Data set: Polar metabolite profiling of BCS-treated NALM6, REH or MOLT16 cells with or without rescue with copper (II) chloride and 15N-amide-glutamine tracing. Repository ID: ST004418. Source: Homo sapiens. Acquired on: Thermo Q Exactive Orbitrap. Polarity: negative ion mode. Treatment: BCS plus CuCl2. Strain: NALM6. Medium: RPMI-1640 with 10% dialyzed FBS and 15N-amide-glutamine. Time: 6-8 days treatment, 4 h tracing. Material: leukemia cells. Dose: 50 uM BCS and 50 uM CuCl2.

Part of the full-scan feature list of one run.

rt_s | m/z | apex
262 | 258.012 | 2.2e6
262 | 173.008 | 2.1e6
262 | 189.980 | 2.0e6
262 | 139.024 | 1.7e6
262 | 135.058 | 1.6e6
262 | 262.989 | 1.5e6
262 | 229.999 | 1.5e6
262 | 218.975 | 1.0e6
262 | 260.090 | 8.0e5
262 | 230.009 | 7.0e5
263 | 395.173 | 3.0e6
263 | 364.991 | 2.4e6
263 | 274.000 | 2.2e6
263 | 261.974 | 2.8e6
263 | 167.006 | 2.6e6
263 | 257.956 | 2.3e6
263 | 168.047 | 2.0e6
263 | 207.983 | 1.9e6
263 | 78.906 | 1.5e6
263 | 176.019 | 1.4e6
263 | 258.031 | 1.1e6
263 | 175.976 | 9.2e5
265 | 278.984 | 3.0e6
265 | 307.004 | 2.8e6
265 | 184.024 | 2.5e6
265 | 321.985 | 2.2e6
265 | 261.990 | 1.5e6
265 | 178.988 | 9.0e5
266 | 397.975 | 5.2e5
266 | 394.753 | 2.4e6
266 | 152.985 | 1.7e6
269 | 82.996 | 3.2e6
269 | 257.936 | 2.3e6
269 | 257.948 | 1.9e6
271 | 153.989 | 1.9e6
271 | 147.016 | 1.6e6
271 | 262.977 | 1.2e6
272 | 260.095 | 1.0e6
272 | 199.992 | 1.7e6
272 | 194.012 | 1.0e6
273 | 641.945 | 2.4e6
273 | 258.187 | 5.4e5
275 | 395.008 | 2.4e6
275 | 258.969 | 2.2e6
275 | 261.220 | 1.2e6
275 | 394.878 | 6.0e5
275 | 138.982 | 3.1e6
275 | 277.944 | 2.6e6
275 | 138.944 | 2.3e6
275 | 257.952 | 2.2e6
275 | 141.986 | 1.7e6
275 | 367.006 | 1.2e6
275 | 416.948 | 8.7e5
276 | 625.950 | 1.6e6
276 | 262.989 | 1.6e6
276 | 458.910 | 5.4e5
276 | 258.008 | 3.2e6
276 | 259.963 | 1.4e6
276 | 108.005 | 1.3e6
276 | 302.015 | 9.9e5
276 | 230.010 | 9.7e5
277 | 261.974 | 3.0e6
277 | 274.001 | 2.4e6
277 | 335.017 | 1.6e6
278 | 260.092 | 1.4e6
278 | 229.894 | 1.0e6
279 | 395.169 | 3.1e6
279 | 154.997 | 2.7e6
279 | 230.997 | 2.4e6
279 | 277.990 | 2.3e6
279 | 307.126 | 1.6e6
281 | 153.990 | 2.5e6
281 | 257.938 | 2.2e6
281 | 258.030 | 2.2e6
281 | 138.970 | 1.9e6
281 | 94.981 | 1.5e6
281 | 303.007 | 9.4e5
282 | 189.980 | 2.7e6
282 | 382.947 | 1.3e6
284 | 215.988 | 2.0e6
284 | 246.985 | 1.6e6
285 | 257.956 | 2.6e6
285 | 259.998 | 8.8e5
285 | 255.236 | 6.2e5
285 | 212.018 | 2.6e6
285 | 263.972 | 1.6e6
285 | 147.016 | 1.6e6
285 | 157.012 | 1.5e6
285 | 227.012 | 1.4e6
285 | 201.998 | 1.2e6
287 | 184.024 | 3.2e6
287 | 123.010 | 1.5e6
287 | 108.005 | 1.4e6
287 | 260.003 | 1.2e6
288 | 178.988 | 2.3e6
288 | 286.972 | 1.5e6
288 | 258.020 | 1.4e6
288 | 218.991 | 1.2e6
288 | 229.895 | 8.8e5
289 | 258.024 | 2.6e6
